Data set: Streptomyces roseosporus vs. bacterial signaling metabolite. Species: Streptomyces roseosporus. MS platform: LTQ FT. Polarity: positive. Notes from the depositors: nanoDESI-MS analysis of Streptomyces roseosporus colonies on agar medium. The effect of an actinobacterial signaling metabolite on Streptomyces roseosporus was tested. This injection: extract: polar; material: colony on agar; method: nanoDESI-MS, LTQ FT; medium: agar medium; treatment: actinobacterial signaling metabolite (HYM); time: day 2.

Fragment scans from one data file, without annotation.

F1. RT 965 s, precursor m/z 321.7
312.6 [25] / 312.0 [100] / 304.0 [11] / 303.0 [27] / 192.9 [4] / 191.9 [67] / 189.9 [41]

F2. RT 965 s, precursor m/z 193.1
177.1 [32] / 175.0 [16] / 174.0 [100] / 146.2 [13] / 123.0 [5]

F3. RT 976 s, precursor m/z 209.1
192.0 [31] / 190.9 [36] / 189.9 [100] / 182.0 [20] / 181.0 [21] / 166.0 [6] / 163.9 [5] / 139.9 [50] / 124.8 [17] / 122.9 [6]

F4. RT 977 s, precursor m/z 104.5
92.4 [9] / 91.8 [6] / 86.8 [100] / 85.9 [89] / 57.9 [75]

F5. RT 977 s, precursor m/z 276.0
259.0 [8] / 258.0 [100] / 245.0 [6] / 244.0 [34] / 243.0 [12] / 231.0 [17] / 212.0 [6] / 157.9 [6]

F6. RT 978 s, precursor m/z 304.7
295.7 [47] / 294.9 [100] / 288.0 [18] / 287.0 [23] / 286.1 [10] / 262.0 [17] / 258.0 [11] / 245.0 [16] / 176.0 [51] / 173.9 [10]

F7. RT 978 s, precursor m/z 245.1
231.1 [15] / 230.0 [100] / 229.0 [6] / 217.1 [21] / 216.0 [5]

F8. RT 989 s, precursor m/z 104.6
92.0 [13] / 86.8 [100] / 85.9 [82] / 57.8 [71]

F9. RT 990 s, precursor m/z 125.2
121.8 [6] / 112.6 [24] / 108.0 [15] / 106.9 [38] / 105.9 [62] / 101.0 [10] / 97.0 [14] / 84.7 [100] / 82.8 [7] / 81.0 [10]

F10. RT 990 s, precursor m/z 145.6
130.0 [6] / 127.9 [100] / 126.9 [41] / 121.9 [11] / 117.9 [15] / 117.0 [13] / 103.9 [18] / 99.0 [8]

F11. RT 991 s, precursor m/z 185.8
169.0 [100] / 168.0 [16] / 167.0 [56] / 157.0 [12] / 149.1 [7] / 139.9 [5]

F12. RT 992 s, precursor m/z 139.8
121.0 [27] / 112.0 [51] / 110.9 [100] / 109.9 [9] / 95.1 [4] / 82.8 [4]

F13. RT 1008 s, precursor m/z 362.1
344.0 [57] / 343.0 [55] / 337.8 [41] / 337.3 [17] / 320.1 [25] / 300.6 [100] / 294.9 [29] / 292.8 [26] / 226.9 [69] / 213.9 [84]

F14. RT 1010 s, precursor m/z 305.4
295.7 [29] / 288.0 [22] / 287.1 [23] / 286.0 [13] / 262.1 [29] / 257.1 [7] / 245.0 [30] / 176.9 [7] / 176.0 [100] / 173.9 [18]

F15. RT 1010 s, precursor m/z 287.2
268.9 [36] / 268.0 [31] / 260.1 [100] / 259.1 [35] / 245.0 [57] / 243.9 [28] / 227.1 [23] / 176.0 [45] / 173.9 [15] / 142.9 [29]

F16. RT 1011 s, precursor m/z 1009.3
991.1 [37] / 990.4 [100] / 989.5 [84] / 985.3 [50] / 984.7 [36] / 976.1 [40] / 975.4 [34] / 964.5 [30] / 962.4 [29] / 917.9 [41]

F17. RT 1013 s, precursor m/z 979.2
962.2 [25] / 961.5 [22] / 960.8 [100] / 960.0 [44] / 959.4 [55] / 957.0 [31] / 956.2 [36] / 954.6 [22] / 933.6 [52] / 911.1 [22]

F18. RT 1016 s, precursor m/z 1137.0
1117.6 [100] / 1115.6 [42] / 1114.9 [78] / 1113.5 [21] / 1106.9 [26] / 1105.9 [23] / 1103.4 [38] / 1088.5 [50] / 1008.4 [25] / 897.4 [32]

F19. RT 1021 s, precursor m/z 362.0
344.1 [28] / 342.9 [26] / 339.0 [8] / 337.9 [15] / 326.0 [15] / 300.6 [25] / 270.9 [15] / 246.2 [8] / 214.0 [100] / 180.8 [15]

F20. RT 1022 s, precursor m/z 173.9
155.9 [61] / 155.0 [32] / 149.8 [21] / 145.9 [22] / 145.0 [30] / 131.8 [100] / 131.0 [83] / 128.0 [16] / 115.9 [11] / 104.8 [11]

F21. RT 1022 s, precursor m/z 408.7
390.1 [14] / 362.3 [62] / 294.1 [17] / 266.1 [86] / 250.1 [100] / 249.1 [37] / 248.2 [14] / 222.1 [16] / 221.0 [60] / 220.1 [18]

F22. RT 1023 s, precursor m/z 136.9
124.3 [27] / 118.9 [35] / 117.9 [100] / 112.9 [40] / 108.9 [35] / 107.9 [24] / 95.0 [26] / 93.8 [20] / 90.9 [36] / 80.9 [13]

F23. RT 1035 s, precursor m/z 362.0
352.3 [13] / 344.0 [31] / 343.1 [34] / 337.8 [21] / 325.8 [21] / 300.9 [37] / 270.8 [19] / 262.8 [9] / 215.0 [12] / 213.9 [100]

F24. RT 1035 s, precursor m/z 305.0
295.6 [54] / 295.0 [100] / 288.1 [32] / 287.0 [38] / 286.1 [22] / 262.0 [55] / 257.1 [13] / 245.0 [56] / 175.9 [85] / 173.9 [15]

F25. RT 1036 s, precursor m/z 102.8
99.1 [7] / 91.1 [17] / 90.3 [100] / 84.9 [5] / 83.8 [29] / 81.3 [26]

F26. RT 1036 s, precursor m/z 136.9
125.5 [10] / 124.3 [16] / 119.0 [63] / 117.9 [100] / 115.9 [14] / 112.9 [42] / 108.9 [58] / 94.8 [26] / 90.9 [45] / 81.0 [25]

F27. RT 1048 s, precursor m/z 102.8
99.1 [9] / 91.1 [18] / 90.3 [100] / 84.8 [4] / 83.9 [28] / 81.4 [25]

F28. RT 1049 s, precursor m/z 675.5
658.1 [36] / 657.2 [58] / 656.2 [56] / 629.0 [28] / 627.9 [24] / 607.0 [24] / 606.0 [37] / 562.1 [40] / 544.0 [22] / 337.0 [100]

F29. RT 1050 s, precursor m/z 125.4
113.4 [7] / 112.9 [10] / 107.9 [27] / 106.8 [26] / 97.9 [5] / 97.0 [17] / 84.7 [100] / 83.9 [8] / 82.9 [8] / 80.9 [10]

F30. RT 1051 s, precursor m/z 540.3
523.1 [60] / 522.1 [89] / 521.2 [100] / 493.1 [24] / 471.9 [28] / 471.0 [30] / 455.0 [22] / 439.3 [27] / 424.1 [56] / 279.1 [25]

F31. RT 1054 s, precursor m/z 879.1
862.5 [15] / 861.6 [24] / 860.5 [60] / 859.4 [100] / 849.4 [36] / 847.4 [12] / 831.4 [12] / 830.5 [12] / 829.4 [61] / 663.2 [11]

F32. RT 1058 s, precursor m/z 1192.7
1174.6 [28] / 1172.6 [23] / 1169.7 [75] / 1161.6 [24] / 1160.8 [26] / 1124.9 [22] / 1074.5 [32] / 1073.4 [39] / 954.4 [100] / 939.5 [82]

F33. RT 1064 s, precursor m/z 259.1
243.9 [19] / 243.0 [100] / 241.0 [12] / 240.0 [21] / 211.0 [10] / 210.0 [61] / 198.0 [20] / 190.8 [12] / 140.9 [8] / 122.8 [13]

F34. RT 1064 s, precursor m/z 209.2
192.0 [51] / 191.0 [47] / 189.9 [100] / 182.0 [42] / 181.0 [30] / 166.1 [11] / 139.9 [40] / 124.8 [22] / 122.8 [10] / 120.9 [9]

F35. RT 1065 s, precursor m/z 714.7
698.1 [40] / 697.2 [48] / 696.3 [100] / 695.1 [96] / 669.3 [30] / 653.5 [24] / 646.9 [25] / 645.0 [24] / 566.0 [25] / 393.1 [24]

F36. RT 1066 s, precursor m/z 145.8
128.9 [14] / 128.0 [90] / 126.9 [100] / 122.5 [10] / 121.9 [31] / 117.9 [6] / 103.8 [40] / 100.0 [7] / 98.9 [9] / 85.9 [6]

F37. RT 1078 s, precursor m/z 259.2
244.0 [15] / 243.0 [100] / 241.1 [10] / 240.1 [17] / 211.0 [10] / 210.0 [59] / 198.0 [19] / 190.8 [9] / 182.0 [7] / 122.8 [10]

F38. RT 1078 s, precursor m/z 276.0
259.0 [10] / 258.0 [100] / 245.1 [7] / 244.0 [47] / 243.0 [16] / 242.0 [4] / 231.0 [21] / 212.0 [7] / 210.0 [5] / 202.0 [4]

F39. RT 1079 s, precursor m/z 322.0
312.8 [18] / 312.1 [100] / 303.1 [8] / 192.0 [18] / 189.9 [11]

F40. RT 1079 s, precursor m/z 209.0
200.0 [7] / 192.0 [66] / 190.9 [52] / 189.9 [100] / 182.0 [45] / 181.0 [36] / 166.0 [14] / 140.0 [74] / 124.8 [17] / 122.9 [7]

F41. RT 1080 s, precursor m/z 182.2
164.0 [100] / 155.0 [6] / 153.0 [8] / 138.0 [15] / 136.0 [22] / 125.0 [6] / 112.1 [11] / 109.9 [4] / 70.0 [8]

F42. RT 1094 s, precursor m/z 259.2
244.0 [17] / 243.0 [100] / 241.0 [13] / 240.0 [22] / 211.0 [12] / 210.0 [64] / 198.0 [15] / 190.8 [9] / 141.0 [8] / 122.7 [11]

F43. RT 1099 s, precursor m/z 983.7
968.6 [8] / 966.2 [19] / 965.3 [54] / 964.2 [100] / 959.9 [10] / 954.5 [9] / 942.2 [11] / 938.2 [11] / 937.3 [9] / 909.0 [9]

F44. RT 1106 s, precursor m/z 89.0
71.9 [64] / 70.9 [100] / 69.8 [59]

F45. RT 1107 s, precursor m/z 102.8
99.2 [9] / 91.1 [16] / 90.3 [100] / 84.8 [5] / 83.9 [30] / 81.4 [22]

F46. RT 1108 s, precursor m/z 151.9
139.3 [44] / 134.9 [17] / 133.9 [21] / 133.0 [90] / 130.4 [14] / 127.9 [33] / 110.9 [20] / 109.9 [100] / 108.9 [9] / 92.9 [11]

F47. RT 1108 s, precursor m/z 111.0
99.8 [8] / 82.9 [23] / 81.8 [100] / 66.9 [9] / 65.9 [41]

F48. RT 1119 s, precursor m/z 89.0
71.8 [92] / 70.9 [100] / 69.9 [76]

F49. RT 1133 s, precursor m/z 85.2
76.5 [6] / 68.9 [7] / 68.0 [13] / 66.9 [12] / 56.7 [100] / 55.9 [9]

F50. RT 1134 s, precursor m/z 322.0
312.7 [24] / 312.0 [100] / 304.0 [7] / 303.0 [16] / 191.9 [39] / 189.8 [21]

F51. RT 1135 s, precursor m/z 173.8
155.9 [27] / 154.9 [15] / 145.9 [24] / 145.0 [41] / 131.0 [100] / 128.0 [14] / 127.0 [20] / 116.9 [19] / 115.9 [14] / 104.9 [10]

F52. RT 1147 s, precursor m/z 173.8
155.9 [33] / 154.9 [30] / 146.0 [25] / 145.0 [34] / 131.9 [17] / 130.9 [100] / 127.9 [19] / 126.9 [22] / 117.1 [20] / 116.0 [20]

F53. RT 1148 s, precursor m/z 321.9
312.7 [24] / 312.1 [100] / 304.0 [5] / 303.0 [14] / 191.9 [31] / 189.8 [17]

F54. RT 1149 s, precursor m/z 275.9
259.0 [7] / 258.0 [100] / 245.1 [5] / 244.0 [38] / 243.0 [13] / 242.0 [4] / 231.0 [18] / 212.1 [7] / 210.1 [4]

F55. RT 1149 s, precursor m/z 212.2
197.1 [57] / 196.1 [12] / 186.0 [13] / 185.1 [52] / 184.1 [41] / 183.0 [100] / 181.9 [37] / 169.0 [23] / 156.0 [20] / 154.9 [9]

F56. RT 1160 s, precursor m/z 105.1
93.0 [6] / 92.3 [10] / 87.9 [6] / 86.8 [100] / 85.9 [73] / 59.0 [6] / 57.8 [69]

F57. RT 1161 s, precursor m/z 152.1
139.3 [28] / 134.9 [38] / 133.9 [32] / 133.0 [100] / 130.4 [13] / 127.8 [26] / 110.8 [20] / 109.8 [94] / 108.9 [9] / 92.9 [12]

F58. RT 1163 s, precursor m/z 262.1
246.0 [72] / 243.1 [49] / 234.1 [100] / 233.1 [30] / 216.2 [14] / 214.9 [19] / 213.1 [33] / 186.0 [17] / 130.0 [56] / 104.0 [75]

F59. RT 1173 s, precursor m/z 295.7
287.3 [16] / 280.1 [11] / 278.0 [8] / 277.0 [5] / 166.9 [18] / 166.0 [100] / 164.0 [5] / 119.9 [7]

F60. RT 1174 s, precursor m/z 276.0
259.0 [7] / 258.1 [100] / 245.0 [5] / 244.0 [40] / 243.0 [13] / 231.0 [18] / 212.1 [7]

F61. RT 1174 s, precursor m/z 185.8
169.0 [20] / 167.9 [100] / 166.9 [35]

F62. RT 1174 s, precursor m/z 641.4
624.0 [12] / 623.0 [100] / 453.0 [26]

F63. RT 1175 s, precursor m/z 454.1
392.9 [100] / 344.9 [59] / 320.8 [22] / 303.0 [7] / 291.0 [18]

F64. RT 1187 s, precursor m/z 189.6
172.0 [55] / 171.0 [94] / 160.9 [47] / 158.9 [29] / 148.3 [32] / 146.9 [54] / 144.0 [48] / 142.9 [80] / 128.9 [100] / 126.0 [20]

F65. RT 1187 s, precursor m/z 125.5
122.0 [4] / 115.5 [11] / 112.9 [10] / 107.9 [44] / 106.9 [29] / 96.9 [10] / 84.8 [100] / 81.0 [8]

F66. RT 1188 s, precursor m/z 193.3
175.9 [4] / 174.9 [32] / 173.9 [100] / 151.8 [9] / 124.8 [13]

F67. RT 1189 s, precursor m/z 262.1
246.1 [57] / 242.9 [57] / 233.9 [100] / 233.0 [44] / 215.0 [56] / 212.9 [23] / 186.1 [20] / 167.2 [19] / 129.9 [75] / 103.9 [90]

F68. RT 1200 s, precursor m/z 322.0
312.7 [31] / 312.0 [100] / 304.0 [8] / 303.0 [14] / 192.0 [35] / 189.9 [23]

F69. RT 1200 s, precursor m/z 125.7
115.4 [5] / 113.0 [4] / 107.9 [52] / 106.9 [20] / 96.9 [9] / 84.8 [100] / 80.9 [6]

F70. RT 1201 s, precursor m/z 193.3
174.9 [31] / 173.9 [100] / 166.0 [5] / 151.8 [5] / 124.8 [11]

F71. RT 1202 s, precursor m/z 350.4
334.2 [13] / 333.2 [37] / 332.1 [100] / 331.2 [31] / 306.0 [16] / 289.9 [93] / 260.0 [14] / 254.0 [41] / 230.0 [11] / 210.2 [12]

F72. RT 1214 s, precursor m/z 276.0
259.0 [8] / 258.0 [100] / 245.0 [5] / 244.0 [37] / 243.0 [11] / 242.0 [4] / 231.0 [18] / 212.0 [6]

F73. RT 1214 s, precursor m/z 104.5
92.3 [8] / 86.8 [100] / 85.8 [100] / 57.8 [80]

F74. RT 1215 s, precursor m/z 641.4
624.0 [11] / 622.9 [100] / 453.0 [26]

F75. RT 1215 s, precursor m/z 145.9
128.9 [8] / 127.9 [100] / 126.9 [49] / 121.9 [8] / 118.0 [14] / 117.0 [24] / 103.9 [10] / 98.9 [11] / 86.0 [10] / 84.9 [7]
